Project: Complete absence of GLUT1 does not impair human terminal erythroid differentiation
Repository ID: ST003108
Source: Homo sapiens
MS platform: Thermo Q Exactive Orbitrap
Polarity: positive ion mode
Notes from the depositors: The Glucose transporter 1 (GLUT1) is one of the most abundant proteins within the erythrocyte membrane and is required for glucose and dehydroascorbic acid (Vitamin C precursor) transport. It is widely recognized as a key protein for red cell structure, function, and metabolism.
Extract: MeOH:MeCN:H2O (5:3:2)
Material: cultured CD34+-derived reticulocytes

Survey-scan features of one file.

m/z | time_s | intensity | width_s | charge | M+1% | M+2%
501.376 | 190 | 4.9e3 | 6 | - | - | -
381.297 | 190 | 2.3e5 | 2 | 1 | 22 | -
365.302 | 190 | 2.0e4 | 2 | - | - | -
466.410 | 190 | 6.9e3 | 3 | - | - | -
256.263 | 191 | 1.1e5 | 3 | 1 | 18 | -
422.384 | 191 | 8.4e3 | 4 | - | - | -
132.077 | 191 | 6.7e3 | 28 | - | - | -
234.097 | 192 | 3.4e4 | 100 | - | - | -
385.346 | 192 | 2.6e4 | 2 | - | - | -
367.336 | 192 | 2.0e4 | 4 | 1 | 26 | -
403.357 | 192 | 1.5e4 | 2 | - | - | -
378.358 | 192 | 7.1e3 | 2 | - | - | -
130.050 | 192 | 5.1e3 | 8 | - | - | -
582.207 | 192 | 4.9e3 | 4 | - | - | -
955.589 | 193 | 4.5e4 | 3 | 1 | 71 | -
950.634 | 193 | 2.6e4 | 3 | 1 | 62 | -
773.525 | 193 | 2.3e4 | 32 | - | - | -
259.169 | 193 | 1.2e4 | 3 | - | - | -
110.522 | 193 | 1.1e4 | 12 | - | - | -
785.487 | 193 | 8.4e3 | 7 | - | - | -
339.287 | 193 | 5.4e3 | 3 | - | - | -
383.330 | 194 | 2.5e4 | 6 | 1 | 29 | -
795.507 | 194 | 5.9e3 | 5 | - | - | -
429.372 | 195 | 7.1e3 | 12 | - | - | -
284.294 | 195 | 1.3e5 | 4 | 1 | 18 | -
482.324 | 195 | 4.2e4 | 12 | 1 | 27 | -
540.446 | 195 | 6.4e3 | 8 | - | - | -
371.162 | 196 | 2.0e4 | 12 | - | - | -
532.469 | 196 | 1.9e4 | 5 | 1 | 44 | -
510.488 | 196 | 1.5e4 | 5 | 1 | 42 | -
796.516 | 196 | 1.2e4 | 20 | 1 | 50 | -
492.477 | 196 | 8.9e3 | 3 | - | - | -
811.502 | 196 | 8.0e3 | 7 | - | - | -
369.298 | 196 | 7.2e3 | 11 | - | - | -
185.061 | 196 | 7.2e3 | 7 | - | - | -
666.603 | 196 | 6.4e3 | 9 | - | - | -
437.345 | 196 | 6.3e3 | 8 | - | - | -
242.925 | 196 | 6.2e3 | 4 | - | - | -
310.310 | 196 | 1.5e5 | 3 | 1 | 19 | -
504.305 | 197 | 1.4e4 | 12 | - | - | -
224.988 | 197 | 6.8e3 | 8 | - | - | -
781.187 | 197 | 6.8e4 | 3 | 1 | 63 | 56
804.262 | 197 | 6.6e4 | 4 | - | - | -
805.263 | 197 | 5.5e4 | 3 | 1 | 76 | 39
772.522 | 197 | 4.1e4 | 43 | - | - | -
355.070 | 197 | 2.4e4 | 5 | - | - | -
797.160 | 197 | 1.4e4 | 4 | 1 | 77 | 58
281.051 | 197 | 1.3e4 | 5 | - | - | -
741.194 | 197 | 9.7e3 | 4 | - | - | -
564.365 | 197 | 9.5e3 | 8 | - | - | -
208.891 | 197 | 6.1e3 | 7 | - | - | -
326.876 | 197 | 5.5e3 | 5 | - | - | -
171.185 | 197 | 5.1e3 | 7 | - | - | -
169.145 | 198 | 2.5e4 | 8 | - | - | -
87.056 | 198 | 2.1e4 | 28 | - | - | -
115.087 | 198 | 1.5e4 | 25 | - | - | -
142.134 | 198 | 1.3e4 | 25 | - | - | -
166.134 | 198 | 1.2e4 | 28 | - | - | -
111.092 | 199 | 2.5e5 | 25 | - | - | -
126.103 | 199 | 2.3e5 | 25 | 1 | 7 | -
112.087 | 199 | 1.9e5 | 27 | - | - | -
97.077 | 199 | 1.4e5 | 25 | - | - | -
110.072 | 199 | 1.3e5 | 25 | - | - | -
153.113 | 199 | 9.6e4 | 27 | - | - | -
124.051 | 199 | 7.6e4 | 25 | - | - | -
70.066 | 199 | 7.1e4 | 25 | - | - | -
109.076 | 199 | 6.6e4 | 29 | 1 | 7 | -
120.056 | 199 | 6.3e4 | 25 | - | - | -
138.103 | 199 | 6.1e4 | 25 | - | - | -
96.069 | 199 | 4.6e4 | 24 | - | - | -
152.082 | 199 | 4.3e4 | 25 | - | - | -
125.107 | 199 | 3.6e4 | 24 | - | - | -
101.108 | 199 | 2.8e4 | 22 | - | - | -
123.092 | 199 | 2.5e4 | 29 | - | - | -
154.097 | 199 | 2.3e4 | 26 | - | - | -
154.134 | 199 | 2.1e4 | 8 | - | - | -
179.129 | 199 | 1.9e4 | 8 | - | - | -
180.124 | 199 | 1.6e4 | 27 | - | - | -
100.051 | 199 | 1.5e4 | 17 | - | - | -
159.066 | 199 | 1.2e4 | 28 | - | - | -
191.129 | 199 | 1.1e4 | 28 | - | - | -
150.090 | 199 | 1.0e4 | 28 | - | - | -
142.061 | 199 | 1.0e4 | 24 | - | - | -
139.050 | 199 | 9.1e3 | 25 | - | - | -
180.077 | 199 | 8.4e3 | 26 | - | - | -
163.061 | 199 | 8.2e3 | 26 | - | - | -
137.071 | 199 | 7.5e3 | 5 | - | - | -
190.072 | 199 | 5.8e3 | 4 | - | - | -
122.071 | 199 | 1.9e5 | 29 | 1 | 8 | -
136.087 | 199 | 1.4e5 | 25 | 1 | 9 | -
161.082 | 199 | 7.1e4 | 25 | - | - | -
151.098 | 199 | 6.4e4 | 25 | - | - | -
140.118 | 199 | 5.2e4 | 8 | - | - | -
150.103 | 199 | 4.9e4 | 25 | - | - | -
167.129 | 199 | 4.5e4 | 28 | - | - | -
107.061 | 199 | 4.4e4 | 22 | - | - | -
108.056 | 199 | 4.0e4 | 24 | - | - | -
134.071 | 199 | 3.9e4 | 24 | - | - | -
175.098 | 199 | 3.5e4 | 24 | - | - | -
135.067 | 199 | 2.9e4 | 29 | - | - | -
194.140 | 199 | 2.6e4 | 25 | - | - | -
202.109 | 199 | 2.4e4 | 24 | - | - | -
127.087 | 199 | 2.1e4 | 29 | - | - | -
177.077 | 199 | 1.8e4 | 24 | - | - | -
82.066 | 199 | 1.8e4 | 25 | - | - | -
139.098 | 199 | 1.7e4 | 28 | - | - | -
123.067 | 199 | 1.6e4 | 28 | - | - | -
178.109 | 199 | 1.5e4 | 25 | - | - | -
103.087 | 199 | 1.4e4 | 29 | - | - | -
193.108 | 199 | 1.4e4 | 27 | - | - | -
164.118 | 199 | 1.3e4 | 26 | - | - | -
188.093 | 199 | 1.3e4 | 26 | - | - | -
93.045 | 199 | 1.3e4 | 25 | - | - | -
174.090 | 199 | 1.2e4 | 27 | - | - | -
114.067 | 199 | 1.2e4 | 25 | - | - | -
173.082 | 199 | 1.0e4 | 3 | - | - | -
191.093 | 199 | 9.7e3 | 26 | - | - | -
133.063 | 199 | 8.6e3 | 5 | - | - | -
117.103 | 199 | 8.5e3 | 30 | - | - | -
168.113 | 199 | 8.3e3 | 22 | - | - | -
139.087 | 199 | 7.4e3 | 23 | - | - | -
233.150 | 199 | 7.4e3 | 4 | - | - | -
146.071 | 199 | 7.3e3 | 4 | - | - | -
164.082 | 199 | 7.0e3 | 5 | - | - | -
178.085 | 199 | 6.9e3 | 15 | - | - | -
132.056 | 199 | 6.9e3 | 15 | - | - | -
146.048 | 199 | 6.2e3 | 5 | - | - | -
96.081 | 199 | 6.0e3 | 6 | - | - | -
123.055 | 200 | 2.2e4 | 27 | - | - | -
113.108 | 200 | 6.1e4 | 29 | - | - | -
565.370 | 200 | 4.8e4 | 3 | 1 | 30 | -
152.118 | 200 | 3.5e4 | 25 | - | - | -
114.103 | 200 | 2.6e4 | 25 | - | - | -
543.388 | 200 | 2.4e4 | 4 | 1 | 39 | -
192.124 | 200 | 2.2e4 | 8 | - | - | -
588.446 | 200 | 1.6e4 | 4 | - | - | -
196.156 | 200 | 1.1e4 | 9 | - | - | -
113.091 | 200 | 1.1e4 | 27 | - | - | -
137.107 | 200 | 1.0e4 | 29 | - | - | -
154.117 | 200 | 8.2e3 | 16 | - | - | -
90.508 | 200 | 7.0e3 | 9 | - | - | -
87.092 | 201 | 2.0e5 | 25 | - | - | -
128.118 | 201 | 1.0e5 | 25 | - | - | -
149.082 | 201 | 3.8e4 | 26 | - | - | -
112.063 | 201 | 2.2e4 | 27 | - | - | -
111.056 | 201 | 2.0e4 | 25 | - | - | -
75.056 | 201 | 1.8e4 | 25 | - | - | -
84.045 | 201 | 1.7e4 | 28 | - | - | -
181.145 | 201 | 1.7e4 | 19 | - | - | -
190.109 | 201 | 1.2e4 | 8 | - | - | -
243.135 | 201 | 7.8e3 | 18 | - | - | -
204.088 | 201 | 6.6e3 | 5 | - | - | -
795.508 | 201 | 5.3e3 | 3 | - | - | -
74.061 | 201 | 4.9e4 | 27 | - | - | -
115.051 | 201 | 2.5e4 | 27 | - | - | -
129.066 | 201 | 1.7e4 | 25 | - | - | -
98.048 | 201 | 1.5e4 | 25 | - | - | -
90.056 | 201 | 1.0e4 | 26 | - | - | -
223.180 | 201 | 6.4e3 | 12 | - | - | -
487.360 | 201 | 6.2e3 | 14 | - | - | -
336.326 | 202 | 7.0e4 | 3 | 1 | 31 | -
229.136 | 202 | 8.0e3 | 58 | - | - | -
570.457 | 202 | 6.7e3 | 5 | - | - | -
274.274 | 202 | 6.7e3 | 15 | - | - | -
146.118 | 202 | 6.5e3 | 21 | - | - | -
193.131 | 202 | 6.4e3 | 11 | - | - | -
775.637 | 202 | 6.3e3 | 6 | - | - | -
797.522 | 202 | 6.1e3 | 10 | - | - | -
713.494 | 202 | 5.9e3 | 8 | - | - | -
158.081 | 202 | 5.8e3 | 10 | - | - | -
151.131 | 202 | 5.3e3 | 4 | - | - | -
971.584 | 202 | 3.1e4 | 3 | 1 | 61 | -
84.064 | 202 | 3.0e4 | 27 | - | - | -
563.227 | 202 | 1.5e4 | 6 | - | - | -
966.629 | 202 | 1.4e4 | 2 | - | - | -
208.155 | 202 | 1.2e4 | 25 | - | - | -
729.289 | 202 | 1.2e4 | 7 | - | - | -
897.477 | 202 | 7.5e3 | 6 | - | - | -
181.108 | 202 | 7.0e3 | 3 | - | - | -
267.156 | 202 | 7.0e3 | 17 | - | - | -
112.076 | 202 | 6.9e3 | 6 | - | - | -
371.315 | 202 | 6.6e3 | 8 | - | - | -
118.050 | 202 | 4.9e3 | 4 | - | - | -
153.077 | 203 | 1.1e4 | 68 | - | - | -
130.086 | 203 | 6.6e3 | 20 | - | - | -
781.555 | 203 | 6.5e3 | 4 | - | - | -
71.061 | 203 | 4.7e4 | 27 | - | - | -
100.040 | 203 | 2.9e4 | 9 | - | - | -
105.045 | 203 | 1.2e4 | 11 | - | - | -
74.048 | 203 | 1.1e4 | 25 | - | - | -
731.414 | 203 | 1.1e4 | 6 | - | - | -
354.318 | 203 | 1.1e4 | 26 | - | - | -
98.061 | 203 | 7.5e3 | 27 | - | - | -
480.157 | 203 | 5.7e3 | 6 | - | - | -
76.040 | 204 | 3.0e4 | 9 | - | - | -
139.074 | 204 | 1.8e4 | 26 | - | - | -
496.339 | 204 | 1.8e4 | 15 | - | - | -
712.490 | 204 | 1.5e4 | 14 | - | - | -
128.082 | 204 | 9.8e3 | 25 | - | - | -
610.183 | 204 | 8.5e3 | 24 | - | - | -
749.529 | 204 | 8.4e3 | 22 | - | - | -
619.289 | 204 | 8.2e3 | 5 | - | - | -
675.352 | 204 | 7.9e3 | 4 | - | - | -
119.082 | 204 | 7.4e3 | 11 | - | - | -
734.472 | 204 | 5.8e3 | 9 | - | - | -
284.294 | 204 | 1.9e4 | 4 | - | - | -
142.159 | 204 | 5.1e3 | 6 | - | - | -
787.507 | 205 | 1.1e4 | 22 | - | - | -
82.053 | 205 | 2.4e5 | 2 | - | - | -
84.056 | 205 | 3.3e4 | 26 | - | - | -
955.589 | 206 | 1.0e4 | 2 | - | - | -
144.113 | 206 | 5.4e3 | 6 | - | - | -
130.050 | 206 | 6.4e3 | 13 | - | - | -
88.113 | 207 | 4.9e4 | 20 | - | - | -
116.144 | 207 | 2.9e4 | 17 | - | - | -
786.503 | 207 | 2.7e4 | 19 | - | - | -
156.077 | 207 | 1.2e4 | 25 | - | - | -
133.051 | 207 | 9.0e3 | 22 | - | - | -
108.069 | 207 | 7.9e3 | 14 | - | - | -
162.090 | 207 | 7.6e3 | 7 | - | - | -
144.102 | 207 | 5.9e3 | 3 | - | - | -
798.630 | 207 | 5.7e3 | 4 | - | - | -
224.988 | 207 | 5.4e3 | 7 | - | - | -
173.078 | 207 | 2.1e4 | 92 | - | - | -
115.574 | 207 | 7.5e3 | 5 | - | - | -
140.903 | 207 | 7.1e3 | 4 | - | - | -
298.310 | 208 | 3.8e4 | 3 | - | - | -
70.049 | 208 | 9.0e3 | 55 | - | - | -
193.145 | 208 | 8.9e3 | 26 | - | - | -
208.891 | 208 | 8.0e3 | 9 | - | - | -
242.925 | 208 | 7.0e3 | 6 | - | - | -
162.102 | 208 | 6.5e3 | 16 | - | - | -
783.516 | 208 | 6.2e3 | 5 | - | - | -
181.108 | 208 | 5.4e3 | 3 | - | - | -
242.847 | 208 | 5.3e3 | 4 | - | - | -
141.085 | 209 | 2.3e4 | 30 | - | - | -
97.040 | 209 | 1.3e4 | 28 | - | - | -
578.381 | 209 | 1.3e4 | 6 | - | - | -
813.619 | 209 | 8.4e3 | 23 | - | - | -
133.063 | 209 | 7.9e3 | 8 | - | - | -
770.508 | 209 | 7.5e3 | 20 | - | - | -
775.638 | 209 | 7.0e3 | 5 | - | - | -
170.092 | 209 | 5.2e3 | 9 | - | - | -
764.521 | 210 | 4.9e4 | 21 | 1 | 53 | -
812.515 | 210 | 2.3e4 | 33 | - | - | -
164.101 | 210 | 2.0e4 | 25 | - | - | -
536.503 | 210 | 2.0e4 | 5 | 1 | 33 | -
206.067 | 210 | 9.3e3 | 81 | - | - | -
227.125 | 210 | 8.3e3 | 55 | - | - | -
136.051 | 210 | 8.3e3 | 26 | - | - | -
629.194 | 210 | 7.7e3 | 13 | - | - | -
555.176 | 210 | 7.4e3 | 17 | - | - | -
146.071 | 210 | 6.1e3 | 3 | - | - | -
148.097 | 210 | 6.0e3 | 13 | - | - | -
558.485 | 210 | 3.2e4 | 4 | 1 | 38 | -
312.326 | 210 | 2.9e4 | 3 | - | - | -
114.075 | 210 | 1.6e4 | 29 | - | - | -
461.323 | 210 | 1.3e4 | 2 | - | - | -
717.636 | 210 | 1.0e4 | 23 | - | - | -
127.050 | 210 | 9.0e3 | 25 | - | - | -
457.349 | 210 | 8.8e3 | 8 | - | - | -
413.323 | 210 | 8.2e3 | 9 | - | - | -
518.321 | 210 | 7.9e3 | 11 | - | - | -
159.076 | 210 | 6.5e3 | 8 | - | - | -
98.072 | 211 | 1.3e5 | 25 | - | - | -
95.061 | 211 | 1.1e5 | 25 | 1 | 5 | -
111.075 | 211 | 7.9e3 | 18 | - | - | -
171.099 | 211 | 6.6e3 | 40 | - | - | -
109.040 | 211 | 6.0e3 | 5 | - | - | -
768.586 | 212 | 1.3e4 | 7 | - | - | -
150.066 | 212 | 1.3e4 | 26 | - | - | -
810.524 | 212 | 1.1e4 | 2 | - | - | -
73.077 | 212 | 1.0e4 | 27 | - | - | -
383.330 | 212 | 9.8e3 | 4 | - | - | -
841.574 | 212 | 8.5e3 | 3 | - | - | -
601.486 | 212 | 8.0e3 | 21 | - | - | -
838.556 | 212 | 7.7e3 | 3 | - | - | -
220.119 | 212 | 7.1e3 | 16 | - | - | -
840.525 | 212 | 6.8e3 | 3 | - | - | -
169.108 | 212 | 5.7e3 | 4 | - | - | -
630.192 | 212 | 5.7e3 | 4 | - | - | -
233.115 | 212 | 2.3e4 | 37 | - | - | -
112.095 | 212 | 1.5e4 | 25 | - | - | -
101.035 | 212 | 1.4e4 | 19 | - | - | -
214.113 | 212 | 1.1e4 | 35 | - | - | -
171.185 | 213 | 5.2e3 | 3 | - | - | -
204.088 | 213 | 6.6e3 | 11 | - | - | -
527.391 | 214 | 2.0e4 | 2 | - | - | -
241.141 | 214 | 1.2e4 | 36 | - | - | -
385.178 | 214 | 9.0e3 | 16 | - | - | -
808.485 | 214 | 7.4e3 | 16 | - | - | -
155.129 | 214 | 5.5e4 | 27 | - | - | -
90.092 | 214 | 2.0e4 | 76 | - | - | -
459.383 | 214 | 1.8e4 | 3 | - | - | -
785.651 | 214 | 8.2e3 | 7 | - | - | -
559.131 | 214 | 6.8e3 | 4 | - | - | -
146.071 | 214 | 6.6e3 | 6 | - | - | -
544.337 | 214 | 6.1e3 | 4 | - | - | -
483.365 | 215 | 2.9e4 | 3 | - | - | -
387.325 | 215 | 2.2e4 | 3 | - | - | -
340.357 | 215 | 1.5e4 | 4 | - | - | -
131.082 | 215 | 6.2e3 | 20 | - | - | -
436.342 | 215 | 2.6e5 | 3 | 1 | 32 | -
149.023 | 215 | 1.9e5 | 3 | 1 | 9 | -
429.240 | 215 | 6.4e4 | 3 | 1 | 25 | -
803.542 | 215 | 4.5e4 | 2 | - | - | -
279.159 | 215 | 2.9e4 | 4 | - | - | -
138.906 | 215 | 1.2e4 | 12 | - | - | -
522.355 | 215 | 1.2e4 | 10 | - | - | -
71.086 | 215 | 1.0e4 | 2 | - | - | -
140.903 | 215 | 8.2e3 | 10 | - | - | -
222.112 | 215 | 7.3e3 | 18 | - | - | -
164.082 | 215 | 7.3e3 | 14 | - | - | -
301.141 | 215 | 7.3e3 | 21 | - | - | -
117.139 | 215 | 6.3e3 | 4 | - | - | -
162.085 | 215 | 5.9e3 | 4 | - | - | -
132.987 | 215 | 5.7e3 | 5 | - | - | -
118.050 | 215 | 5.3e3 | 6 | - | - | -
197.103 | 216 | 2.6e4 | 16 | - | - | -
439.339 | 216 | 1.9e4 | 3 | - | - | -
94.053 | 216 | 1.9e4 | 25 | - | - | -
97.064 | 216 | 1.5e4 | 25 | - | - | -
401.341 | 216 | 1.0e4 | 4 | - | - | -
108.069 | 216 | 8.2e3 | 4 | - | - | -
119.090 | 216 | 7.1e3 | 15 | - | - | -
137.082 | 216 | 7.5e4 | 29 | - | - | -
96.056 | 216 | 6.8e4 | 25 | - | - | -
138.066 | 216 | 6.3e4 | 25 | - | - | -
82.049 | 216 | 5.5e4 | 25 | - | - | -
135.079 | 216 | 4.3e4 | 25 | - | - | -
112.051 | 216 | 3.1e4 | 18 | - | - | -
160.074 | 216 | 2.8e4 | 27 | - | - | -
86.080 | 216 | 2.8e4 | 25 | - | - | -
200.093 | 216 | 2.2e4 | 27 | - | - | -
106.040 | 216 | 1.9e4 | 7 | - | - | -
176.106 | 216 | 1.5e4 | 8 | - | - | -
172.956 | 216 | 5.7e3 | 6 | - | - | -
366.373 | 217 | 9.2e3 | 4 | - | - | -
393.297 | 217 | 2.2e5 | 3 | 1 | 23 | -
371.315 | 217 | 8.1e4 | 4 | 1 | 27 | -
416.373 | 217 | 4.6e4 | 3 | 1 | 24 | -
518.375 | 217 | 2.2e4 | 3 | - | - | -
409.271 | 217 | 1.2e4 | 3 | - | - | -
388.341 | 217 | 9.3e3 | 2 | - | - | -
130.086 | 217 | 7.4e3 | 9 | - | - | -
730.537 | 217 | 5.8e3 | 7 | - | - | -
163.098 | 218 | 2.1e5 | 27 | - | - | -
68.050 | 218 | 5.9e4 | 27 | - | - | -
86.044 | 218 | 4.3e4 | 16 | - | - | -
121.064 | 218 | 4.2e4 | 25 | - | - | -
473.318 | 218 | 2.8e4 | 3 | - | - | -
165.077 | 218 | 2.5e4 | 25 | - | - | -
495.299 | 218 | 2.2e4 | 3 | - | - | -
79.030 | 218 | 2.1e4 | 25 | - | - | -
117.066 | 218 | 2.1e4 | 27 | - | - | -
312.326 | 218 | 1.7e4 | 2 | - | - | -
153.090 | 218 | 1.3e4 | 26 | - | - | -
218.103 | 218 | 1.2e4 | 18 | - | - | -
111.079 | 218 | 1.1e4 | 25 | - | - | -
795.571 | 218 | 1.1e4 | 24 | - | - | -
267.185 | 218 | 1.1e4 | 66 | - | - | -
121.076 | 218 | 1.1e4 | 28 | - | - | -
132.056 | 218 | 8.5e3 | 5 | - | - | -
154.117 | 218 | 8.2e3 | 5 | - | - | -
109.040 | 218 | 7.6e3 | 4 | - | - | -
496.420 | 218 | 7.1e3 | 4 | - | - | -
162.090 | 218 | 6.8e3 | 4 | - | - | -
798.629 | 218 | 6.8e3 | 5 | - | - | -
336.278 | 218 | 6.6e3 | 4 | - | - | -
372.101 | 218 | 5.4e3 | 4 | - | - | -
270.279 | 218 | 1.8e4 | 3 | - | - | -
133.063 | 218 | 7.3e3 | 7 | - | - | -
137.071 | 218 | 6.3e3 | 5 | - | - | -
814.535 | 219 | 2.9e4 | 11 | - | - | -
855.205 | 219 | 9.5e3 | 4 | 1 | 85 | -
822.634 | 219 | 8.9e3 | 20 | - | - | -
215.089 | 219 | 8.2e3 | 34 | - | - | -
457.350 | 219 | 6.3e3 | 4 | - | - | -
850.250 | 219 | 4.4e4 | 4 | 1 | 82 | 74
794.566 | 219 | 2.1e4 | 24 | - | - | -
738.505 | 219 | 1.9e4 | 16 | 1 | 56 | -
878.281 | 219 | 1.1e4 | 4 | 1 | 83 | -
157.083 | 219 | 1.0e4 | 35 | - | - | -
82.042 | 219 | 1.0e4 | 23 | - | - | -
86.037 | 219 | 9.6e3 | 25 | - | - | -
840.526 | 219 | 8.3e3 | 4 | - | - | -
799.539 | 219 | 7.9e3 | 3 | - | - | -
200.972 | 219 | 7.0e3 | 10 | - | - | -
487.360 | 219 | 6.8e3 | 3 | - | - | -
424.363 | 219 | 6.1e3 | 11 | - | - | -
281.165 | 219 | 5.8e3 | 4 | - | - | -
213.109 | 220 | 1.2e5 | 36 | - | - | -
449.362 | 220 | 1.7e4 | 3 | - | - | -
167.093 | 220 | 1.7e4 | 29 | - | - | -
471.344 | 220 | 1.6e4 | 3 | - | - | -
785.577 | 220 | 1.4e4 | 15 | - | - | -
381.329 | 220 | 7.4e3 | 8 | - | - | -
281.051 | 220 | 6.2e3 | 4 | - | - | -
413.323 | 220 | 5.4e3 | 6 | - | - | -
383.330 | 220 | 3.6e4 | 3 | 1 | 29 | -
